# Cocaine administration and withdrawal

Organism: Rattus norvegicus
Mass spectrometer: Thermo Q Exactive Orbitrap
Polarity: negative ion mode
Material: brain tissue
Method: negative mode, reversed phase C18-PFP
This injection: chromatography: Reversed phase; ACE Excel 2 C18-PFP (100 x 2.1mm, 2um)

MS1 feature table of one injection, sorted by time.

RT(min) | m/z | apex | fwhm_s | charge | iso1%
5.99 | 849.1 | 2.4e4 | 7 | - | -
5.99 | 419.6 | 2.2e4 | 3 | - | -
5.99 | 793.6 | 1.4e4 | 2 | - | -
5.99 | 794.6 | 1.4e4 | 5 | - | -
5.99 | 85.0 | 1.3e4 | 6 | - | -
5.99 | 538.6 | 1.3e4 | 15 | - | -
5.99 | 792.5 | 1.1e4 | 6 | - | -
5.99 | 965.3 | 1.1e4 | 3 | - | -
5.99 | 729.4 | 1.0e4 | 3 | - | -
5.99 | 837.1 | 9.9e3 | 4 | - | -
5.99 | 441.3 | 9.5e3 | 6 | - | -
5.99 | 972.2 | 9.0e3 | 2 | - | -
5.99 | 335.3 | 8.8e3 | 4 | - | -
5.99 | 777.6 | 8.4e3 | 4 | - | -
5.99 | 711.5 | 7.4e3 | 18 | - | -
5.99 | 350.7 | 7.3e3 | 3 | - | -
5.99 | 265.1 | 6.9e3 | 7 | - | -
5.99 | 977.0 | 6.9e3 | 4 | - | -
5.99 | 750.5 | 6.6e3 | 2 | - | -
6.00 | 355.5 | 2.6e4 | 3 | - | -
6.00 | 859.8 | 1.9e4 | 6 | - | -
6.00 | 902.7 | 1.8e4 | 5 | - | -
6.00 | 849.7 | 1.7e4 | 5 | 1 | 64
6.00 | 901.6 | 1.6e4 | 3 | - | -
6.00 | 925.0 | 1.6e4 | 5 | - | -
6.00 | 365.2 | 1.3e4 | 4 | - | -
6.00 | 692.8 | 1.2e4 | 6 | - | -
6.00 | 920.4 | 1.2e4 | 3 | - | -
6.00 | 909.5 | 9.7e3 | 5 | - | -
6.00 | 996.7 | 9.6e3 | 5 | - | -
6.00 | 724.1 | 8.8e3 | 3 | - | -
6.00 | 942.5 | 8.2e3 | 2 | 1 | 68
6.00 | 228.5 | 7.6e3 | 7 | - | -
6.00 | 853.2 | 7.1e3 | 5 | - | -
6.00 | 512.9 | 6.9e3 | 3 | - | -
6.00 | 911.8 | 6.9e3 | 4 | - | -
6.00 | 802.7 | 6.8e3 | 2 | - | -
6.00 | 590.6 | 6.6e3 | 2 | - | -
6.00 | 436.5 | 5.8e3 | 8 | - | -
6.00 | 894.7 | 5.6e3 | 4 | - | -
6.01 | 904.0 | 3.1e4 | 3 | - | -
6.01 | 820.3 | 2.1e4 | 8 | - | -
6.01 | 565.6 | 1.3e4 | 11 | - | -
6.01 | 683.0 | 1.2e4 | 3 | - | -
6.01 | 594.8 | 1.1e4 | 6 | - | -
6.01 | 734.5 | 1.1e4 | 2 | - | -
6.01 | 710.8 | 9.6e3 | 2 | - | -
6.01 | 714.8 | 6.7e3 | 5 | - | -
6.01 | 164.9 | 6.2e3 | 4 | - | -
6.01 | 578.0 | 6.2e3 | 3 | - | -
6.01 | 181.0 | 6.1e3 | 18 | - | -
6.01 | 306.4 | 5.5e3 | 10 | - | -
6.01 | 687.9 | 2.1e4 | 4 | 1 | 57
6.01 | 665.2 | 2.1e4 | 3 | - | -
6.01 | 603.8 | 2.0e4 | 4 | 1 | 57
6.01 | 452.4 | 2.0e4 | 3 | 1 | 39
6.01 | 888.6 | 1.6e4 | 6 | - | -
6.01 | 563.7 | 1.5e4 | 5 | - | -
6.01 | 922.1 | 1.4e4 | 3 | - | -
6.01 | 727.6 | 1.3e4 | 8 | - | -
6.01 | 627.5 | 1.1e4 | 11 | - | -
6.01 | 869.3 | 1.1e4 | 10 | - | -
6.01 | 635.4 | 1.0e4 | 3 | - | -
6.01 | 478.4 | 9.3e3 | 4 | - | -
6.01 | 772.2 | 7.8e3 | 6 | - | -
6.01 | 880.1 | 7.6e3 | 6 | - | -
6.01 | 756.7 | 7.5e3 | 3 | - | -
6.01 | 994.3 | 7.2e3 | 4 | - | -
6.01 | 797.2 | 5.6e3 | 8 | - | -
6.02 | 595.4 | 3.0e4 | 3 | - | -
6.02 | 435.4 | 1.7e4 | 4 | - | -
6.02 | 638.3 | 1.4e4 | 7 | - | -
6.02 | 686.5 | 1.4e4 | 4 | - | -
6.02 | 924.4 | 1.3e4 | 4 | - | -
6.02 | 789.1 | 1.3e4 | 4 | - | -
6.02 | 852.5 | 1.3e4 | 3 | - | -
6.02 | 709.8 | 1.2e4 | 4 | - | -
6.02 | 558.2 | 8.5e3 | 5 | - | -
6.02 | 771.2 | 7.0e3 | 6 | - | -
6.02 | 451.5 | 6.7e3 | 9 | - | -
6.02 | 363.4 | 6.3e3 | 4 | - | -
6.02 | 381.3 | 6.0e3 | 3 | - | -
6.02 | 557.5 | 5.6e3 | 3 | - | -
6.03 | 352.2 | 3.0e4 | 3 | - | -
6.03 | 877.6 | 2.9e4 | 8 | 1 | 66
6.03 | 631.4 | 2.8e4 | 4 | - | -
6.03 | 657.0 | 2.4e4 | 3 | - | -
6.03 | 939.3 | 2.1e4 | 6 | - | -
6.03 | 709.3 | 1.6e4 | 3 | - | -
6.03 | 743.6 | 1.5e4 | 14 | - | -
6.03 | 373.3 | 1.2e4 | 3 | - | -
6.03 | 173.0 | 1.0e4 | 3 | - | -
6.03 | 828.0 | 1.0e4 | 3 | - | -
6.03 | 881.6 | 7.7e3 | 3 | - | -
6.03 | 964.1 | 6.9e3 | 9 | - | -
6.03 | 425.8 | 6.8e3 | 2 | - | -
6.03 | 544.8 | 6.2e3 | 3 | - | -
6.03 | 812.5 | 5.8e3 | 7 | - | -
6.04 | 662.3 | 2.8e4 | 3 | - | -
6.04 | 632.6 | 2.4e4 | 6 | 1 | 62
6.04 | 826.2 | 2.2e4 | 7 | - | -
6.04 | 683.6 | 1.3e4 | 3 | 1 | 43
6.04 | 801.9 | 1.3e4 | 2 | - | -
6.04 | 866.7 | 1.3e4 | 2 | 1 | 83
6.04 | 997.8 | 1.2e4 | 8 | - | -
6.04 | 892.1 | 1.1e4 | 7 | - | -
6.04 | 788.4 | 8.2e3 | 3 | - | -
6.04 | 844.0 | 7.7e3 | 5 | - | -
6.04 | 301.3 | 2.0e4 | 12 | 1 | 31
6.04 | 795.2 | 1.4e4 | 5 | - | -
6.04 | 971.4 | 1.3e4 | 3 | - | -
6.04 | 667.0 | 1.1e4 | 3 | - | -
6.04 | 956.3 | 1.1e4 | 12 | - | -
6.04 | 680.4 | 1.0e4 | 6 | - | -
6.04 | 872.2 | 9.5e3 | 9 | - | -
6.04 | 920.8 | 9.4e3 | 3 | - | -
6.04 | 805.6 | 8.8e3 | 3 | - | -
6.04 | 961.1 | 8.5e3 | 4 | - | -
6.04 | 986.4 | 8.3e3 | 4 | 1 | 99
6.04 | 942.0 | 7.2e3 | 6 | - | -
6.04 | 618.8 | 6.8e3 | 9 | - | -
6.04 | 991.9 | 6.6e3 | 2 | 1 | 89
6.04 | 423.5 | 6.5e3 | 2 | - | -
6.05 | 898.4 | 2.3e4 | 6 | - | -
6.05 | 887.6 | 1.4e4 | 10 | - | -
6.05 | 908.6 | 1.3e4 | 7 | - | -
6.05 | 356.3 | 9.0e3 | 3 | - | -
6.05 | 705.4 | 8.3e3 | 5 | - | -
6.05 | 713.5 | 6.9e3 | 13 | - | -
6.05 | 975.0 | 6.7e3 | 11 | - | -
6.05 | 784.6 | 6.6e3 | 4 | - | -
6.05 | 219.2 | 5.7e3 | 3 | - | -
6.06 | 845.7 | 3.6e4 | 4 | - | -
6.06 | 325.4 | 3.0e4 | 3 | - | -
6.06 | 564.6 | 2.8e4 | 16 | - | -
6.06 | 847.6 | 2.2e4 | 12 | - | -
6.06 | 871.6 | 1.6e4 | 3 | - | -
6.06 | 864.4 | 1.6e4 | 7 | 1 | 83
6.06 | 821.4 | 1.1e4 | 5 | - | -
6.06 | 994.1 | 1.1e4 | 4 | - | -
6.06 | 628.6 | 1.1e4 | 3 | - | -
6.06 | 976.0 | 9.9e3 | 3 | - | -
6.06 | 440.1 | 9.4e3 | 4 | - | -
6.06 | 870.4 | 9.3e3 | 4 | - | -
6.06 | 933.5 | 8.1e3 | 4 | - | -
6.06 | 703.4 | 7.6e3 | 2 | - | -
6.06 | 724.6 | 7.5e3 | 6 | - | -
6.06 | 977.9 | 6.6e3 | 7 | - | -
6.06 | 672.8 | 6.4e3 | 4 | - | -
6.06 | 642.5 | 5.4e3 | 4 | - | -
6.06 | 636.4 | 1.9e4 | 3 | - | -
6.06 | 796.0 | 1.8e4 | 2 | - | -
6.06 | 969.7 | 1.8e4 | 3 | - | -
6.06 | 803.8 | 1.7e4 | 7 | - | -
6.06 | 630.5 | 1.7e4 | 3 | - | -
6.06 | 828.8 | 1.6e4 | 3 | - | -
6.06 | 919.2 | 1.4e4 | 8 | - | -
6.06 | 929.4 | 1.3e4 | 14 | - | -
6.06 | 354.6 | 1.3e4 | 5 | - | -
6.06 | 364.5 | 1.3e4 | 5 | - | -
6.06 | 947.4 | 1.2e4 | 1 | - | -
6.06 | 626.4 | 1.2e4 | 7 | - | -
6.06 | 961.6 | 1.0e4 | 4 | - | -
6.06 | 671.1 | 1.0e4 | 10 | 1 | 60
6.06 | 710.4 | 9.7e3 | 5 | - | -
6.06 | 851.5 | 9.6e3 | 13 | - | -
6.06 | 704.6 | 8.9e3 | 6 | - | -
6.06 | 934.8 | 8.7e3 | 4 | - | -
6.06 | 730.7 | 7.9e3 | 6 | - | -
6.06 | 836.1 | 7.7e3 | 6 | - | -
6.06 | 318.6 | 7.6e3 | 5 | - | -
6.06 | 715.8 | 7.3e3 | 4 | - | -
6.06 | 695.3 | 7.2e3 | 4 | - | -
6.06 | 366.4 | 7.0e3 | 3 | - | -
6.06 | 777.4 | 6.5e3 | 4 | - | -
6.06 | 722.5 | 6.2e3 | 10 | - | -
6.06 | 257.3 | 5.9e3 | 17 | - | -
6.07 | 657.5 | 2.4e4 | 3 | - | -
6.07 | 913.8 | 2.1e4 | 4 | - | -
6.07 | 327.3 | 1.3e4 | 5 | - | -
6.07 | 911.5 | 1.0e4 | 5 | - | -
6.07 | 676.5 | 1.0e4 | 3 | 1 | 60
6.07 | 787.5 | 9.4e3 | 13 | - | -
6.07 | 607.4 | 8.3e3 | 7 | - | -
6.07 | 694.3 | 8.2e3 | 4 | - | -
6.07 | 811.7 | 7.7e3 | 8 | - | -
6.07 | 506.6 | 7.3e3 | 3 | - | -
6.07 | 951.2 | 7.1e3 | 3 | - | -
6.08 | 792.9 | 2.3e4 | 7 | 1 | 69
6.08 | 854.2 | 2.1e4 | 3 | - | -
6.08 | 912.6 | 2.1e4 | 4 | - | -
6.08 | 804.5 | 1.7e4 | 5 | 1 | 62
6.08 | 846.8 | 1.5e4 | 4 | - | -
6.08 | 888.1 | 1.1e4 | 4 | - | -
6.08 | 402.6 | 1.0e4 | 4 | - | -
6.08 | 838.9 | 1.0e4 | 7 | - | -
6.08 | 862.1 | 9.7e3 | 5 | - | -
6.08 | 973.8 | 9.3e3 | 5 | - | -
6.09 | 592.6 | 2.6e4 | 27 | - | -
6.09 | 907.5 | 1.8e4 | 5 | - | -
6.09 | 752.7 | 1.2e4 | 8 | - | -
6.09 | 822.4 | 1.2e4 | 10 | - | -
6.09 | 871.1 | 1.1e4 | 4 | - | -
6.09 | 298.4 | 9.7e3 | 2 | - | -
6.09 | 806.0 | 9.7e3 | 2 | - | -
6.09 | 343.4 | 9.5e3 | 4 | - | -
6.09 | 798.7 | 8.1e3 | 7 | - | -
6.09 | 127.1 | 7.1e3 | 10 | - | -
6.09 | 587.3 | 6.9e3 | 6 | - | -
6.09 | 337.4 | 5.9e3 | 6 | - | -
6.09 | 669.8 | 5.5e3 | 3 | - | -
6.09 | 899.2 | 3.1e4 | 5 | - | -
6.09 | 903.7 | 2.2e4 | 6 | - | -
6.09 | 800.3 | 1.6e4 | 2 | - | -
6.09 | 783.6 | 1.5e4 | 4 | - | -
6.09 | 988.0 | 1.2e4 | 6 | - | -
6.09 | 886.5 | 1.2e4 | 9 | - | -
6.09 | 969.9 | 1.0e4 | 3 | - | -
6.09 | 940.5 | 8.8e3 | 5 | 1 | 79
6.09 | 143.1 | 8.5e3 | 5 | - | -
6.09 | 527.5 | 8.5e3 | 3 | - | -
6.09 | 701.8 | 8.2e3 | 8 | - | -
6.09 | 959.2 | 8.2e3 | 6 | - | -
6.09 | 610.9 | 7.8e3 | 5 | - | -
6.10 | 823.9 | 3.1e4 | 3 | 1 | 62
6.10 | 351.3 | 1.7e4 | 4 | - | -
6.10 | 661.8 | 1.5e4 | 2 | - | -
6.10 | 654.5 | 1.4e4 | 15 | - | -
6.10 | 698.9 | 1.0e4 | 3 | - | -
6.10 | 895.8 | 1.0e4 | 4 | - | -
6.10 | 594.5 | 9.5e3 | 4 | - | -
6.10 | 706.4 | 7.0e3 | 3 | - | -
6.10 | 439.4 | 5.9e3 | 7 | - | -
6.10 | 756.5 | 5.5e3 | 6 | - | -
6.11 | 891.5 | 1.7e4 | 7 | - | -
6.11 | 835.2 | 1.6e4 | 3 | - | -
6.11 | 267.3 | 1.3e4 | 4 | - | -
6.11 | 863.3 | 1.2e4 | 6 | - | -
6.11 | 856.0 | 1.1e4 | 7 | - | -
6.11 | 918.2 | 9.7e3 | 4 | - | -
6.11 | 676.9 | 8.2e3 | 3 | - | -
6.11 | 356.6 | 8.1e3 | 4 | - | -
6.11 | 787.3 | 7.3e3 | 3 | - | -
6.11 | 381.4 | 6.3e3 | 4 | - | -
6.11 | 472.4 | 5.6e3 | 10 | - | -
6.11 | 421.4 | 5.5e3 | 3 | - | -
6.12 | 741.5 | 3.0e4 | 10 | - | -
6.12 | 791.5 | 1.6e4 | 11 | - | -
6.12 | 885.6 | 1.4e4 | 13 | - | -
6.12 | 352.4 | 1.3e4 | 4 | - | -
6.12 | 944.1 | 1.2e4 | 4 | - | -
6.12 | 868.3 | 1.1e4 | 2 | - | -
6.12 | 838.6 | 1.1e4 | 8 | - | -
6.12 | 355.9 | 8.4e3 | 4 | - | -
6.12 | 671.8 | 8.2e3 | 4 | - | -
6.12 | 813.2 | 7.7e3 | 7 | - | -
6.12 | 742.6 | 2.7e4 | 13 | - | -
6.12 | 802.3 | 2.0e4 | 10 | 1 | 42
6.12 | 115.0 | 1.6e4 | 10 | - | -
6.12 | 951.8 | 1.6e4 | 2 | - | -
6.12 | 978.6 | 1.4e4 | 5 | - | -
6.12 | 732.6 | 1.3e4 | 8 | - | -
6.12 | 776.7 | 1.2e4 | 6 | - | -
6.12 | 682.7 | 1.2e4 | 12 | - | -
6.12 | 739.9 | 1.1e4 | 2 | - | -
6.12 | 957.3 | 9.9e3 | 3 | - | -
6.12 | 884.0 | 8.7e3 | 4 | - | -
6.12 | 992.3 | 8.4e3 | 5 | - | -
6.12 | 999.3 | 8.3e3 | 3 | - | -
6.12 | 441.3 | 7.1e3 | 5 | - | -
6.12 | 535.3 | 6.9e3 | 3 | - | -
6.12 | 964.5 | 6.8e3 | 6 | 1 | 75
6.12 | 822.0 | 6.3e3 | 2 | - | -
6.13 | 818.2 | 3.7e4 | 8 | 1 | 30
6.13 | 824.0 | 3.3e4 | 11 | 1 | 59
6.13 | 625.4 | 1.5e4 | 13 | - | -
6.13 | 788.6 | 1.1e4 | 5 | - | -
6.13 | 776.2 | 1.1e4 | 13 | - | -
6.13 | 947.3 | 9.2e3 | 4 | - | -
6.13 | 681.6 | 8.7e3 | 6 | - | -
6.13 | 392.3 | 8.7e3 | 5 | - | -
6.13 | 708.8 | 7.8e3 | 7 | - | -
6.13 | 340.5 | 6.6e3 | 7 | - | -
6.13 | 617.7 | 6.4e3 | 3 | - | -
6.13 | 395.4 | 6.0e3 | 7 | - | -
6.13 | 971.7 | 5.6e3 | 7 | - | -
6.13 | 610.0 | 5.5e3 | 8 | - | -
6.14 | 774.7 | 2.7e4 | 8 | - | -
6.14 | 929.9 | 1.9e4 | 5 | - | -
6.14 | 902.5 | 1.8e4 | 10 | - | -
6.14 | 634.9 | 1.8e4 | 7 | - | -
6.14 | 731.7 | 1.6e4 | 8 | - | -
6.14 | 657.6 | 1.4e4 | 4 | - | -
6.14 | 870.1 | 1.1e4 | 2 | - | -
6.14 | 729.6 | 9.3e3 | 13 | - | -
6.14 | 970.2 | 9.3e3 | 2 | 1 | 69
6.14 | 643.1 | 8.7e3 | 9 | - | -
6.14 | 664.8 | 7.4e3 | 5 | - | -
6.14 | 703.1 | 7.3e3 | 4 | - | -
6.14 | 692.7 | 6.9e3 | 2 | - | -
6.14 | 371.3 | 6.3e3 | 4 | - | -
6.15 | 789.5 | 2.7e4 | 18 | - | -
6.15 | 925.3 | 1.8e4 | 5 | - | -
6.15 | 396.5 | 9.3e3 | 5 | - | -
6.15 | 814.2 | 8.2e3 | 8 | - | -
6.15 | 685.1 | 6.6e3 | 9 | - | -
6.15 | 989.8 | 1.4e4 | 4 | - | -
6.15 | 882.2 | 9.5e3 | 7 | - | -
6.15 | 721.6 | 7.0e3 | 5 | - | -
6.15 | 239.1 | 6.7e3 | 9 | - | -
6.15 | 987.3 | 6.4e3 | 4 | - | -
6.16 | 801.2 | 3.1e4 | 8 | - | -
6.16 | 915.4 | 2.0e4 | 8 | - | -
6.16 | 786.5 | 1.2e4 | 9 | - | -
6.16 | 929.0 | 9.4e3 | 4 | - | -
6.16 | 372.7 | 7.5e3 | 8 | - | -
6.16 | 638.9 | 7.4e3 | 7 | - | -
6.16 | 750.8 | 7.3e3 | 4 | - | -
6.16 | 399.3 | 7.3e3 | 7 | - | -
6.16 | 619.6 | 7.2e3 | 5 | - | -
6.16 | 355.3 | 7.1e3 | 4 | - | -
6.16 | 519.5 | 6.7e3 | 8 | - | -
6.16 | 620.5 | 5.5e3 | 8 | - | -
6.16 | 849.9 | 5.5e3 | 5 | - | -
6.17 | 775.2 | 2.6e4 | 4 | - | -
6.17 | 819.3 | 1.7e4 | 9 | - | -
6.17 | 777.2 | 1.6e4 | 2 | - | -
6.17 | 842.2 | 1.5e4 | 7 | - | -
6.17 | 838.0 | 1.4e4 | 3 | - | -
6.17 | 656.5 | 1.3e4 | 3 | - | -
6.17 | 953.3 | 1.3e4 | 4 | - | -
6.17 | 892.6 | 1.1e4 | 6 | - | -
6.17 | 670.7 | 9.9e3 | 7 | - | -
6.17 | 917.5 | 9.5e3 | 13 | - | -
6.17 | 465.4 | 9.4e3 | 5 | - | -
6.17 | 633.9 | 8.9e3 | 3 | - | -
6.17 | 397.3 | 8.0e3 | 5 | - | -
6.17 | 982.4 | 7.2e3 | 8 | 1 | 97
6.17 | 865.5 | 7.0e3 | 4 | - | -
6.17 | 960.0 | 6.4e3 | 8 | - | -
6.17 | 714.7 | 6.3e3 | 5 | - | -
6.17 | 498.7 | 6.1e3 | 5 | - | -
6.17 | 406.5 | 5.9e3 | 8 | - | -
6.18 | 979.1 | 2.3e4 | 4 | 1 | 33
6.18 | 748.6 | 1.8e4 | 7 | - | -
6.18 | 636.0 | 1.3e4 | 3 | - | -
6.18 | 373.2 | 1.1e4 | 6 | - | -
6.18 | 228.8 | 8.0e3 | 3 | - | -
6.18 | 969.4 | 7.7e3 | 8 | - | -
6.18 | 698.3 | 7.3e3 | 7 | - | -
6.18 | 851.7 | 7.1e3 | 2 | - | -
6.18 | 869.7 | 6.9e3 | 4 | - | -
6.18 | 605.1 | 6.1e3 | 4 | - | -
6.18 | 795.6 | 5.9e3 | 10 | - | -
6.18 | 719.5 | 2.9e4 | 5 | 1 | 40
6.18 | 921.8 | 2.4e4 | 13 | 1 | 60
6.18 | 792.2 | 1.9e4 | 4 | - | -
6.18 | 901.5 | 1.7e4 | 9 | - | -
6.18 | 709.5 | 1.5e4 | 8 | - | -
6.18 | 861.6 | 1.5e4 | 10 | 1 | 79
6.18 | 644.9 | 1.4e4 | 2 | - | -
6.18 | 807.7 | 1.3e4 | 3 | - | -
6.18 | 780.7 | 1.3e4 | 6 | - | -
6.18 | 881.3 | 9.3e3 | 7 | - | -
6.18 | 95.0 | 9.0e3 | 2 | - | -
6.18 | 912.4 | 8.7e3 | 4 | - | -
6.18 | 111.3 | 8.4e3 | 4 | - | -
6.18 | 828.1 | 6.8e3 | 4 | - | -
6.18 | 848.8 | 6.8e3 | 4 | - | -
6.18 | 796.6 | 6.4e3 | 12 | - | -
6.18 | 672.5 | 6.2e3 | 5 | - | -
6.18 | 499.1 | 5.8e3 | 4 | - | -
6.18 | 703.9 | 5.8e3 | 5 | - | -
6.18 | 994.2 | 5.8e3 | 3 | - | -
6.19 | 305.4 | 3.5e4 | 3 | 1 | 28
6.19 | 900.9 | 2.9e4 | 12 | - | -
6.19 | 883.6 | 2.3e4 | 8 | - | -
6.19 | 898.9 | 1.9e4 | 4 | - | -
6.19 | 393.2 | 1.7e4 | 4 | - | -
6.19 | 863.8 | 1.5e4 | 4 | - | -
6.19 | 864.5 | 1.4e4 | 4 | - | -
6.19 | 379.0 | 1.2e4 | 4 | - | -
6.19 | 753.0 | 1.2e4 | 8 | - | -
6.19 | 973.6 | 1.1e4 | 1 | - | -
6.19 | 927.9 | 1.1e4 | 11 | - | -
6.19 | 997.9 | 8.9e3 | 6 | - | -
6.19 | 394.4 | 8.8e3 | 5 | - | -
6.19 | 729.7 | 7.8e3 | 8 | - | -
6.19 | 975.8 | 7.4e3 | 5 | - | -
6.19 | 730.7 | 6.6e3 | 2 | - | -
6.19 | 370.5 | 6.5e3 | 4 | - | -
6.19 | 392.1 | 5.7e3 | 6 | - | -
6.19 | 287.2 | 5.6e3 | 4 | - | -
6.19 | 416.2 | 5.5e3 | 2 | - | -
6.19 | 967.5 | 5.5e3 | 7 | - | -
6.20 | 930.5 | 2.2e4 | 3 | - | -
6.20 | 913.5 | 1.9e4 | 10 | - | -
6.20 | 916.5 | 1.6e4 | 7 | - | -
6.20 | 945.3 | 1.6e4 | 4 | - | -
6.20 | 878.0 | 1.5e4 | 2 | - | -
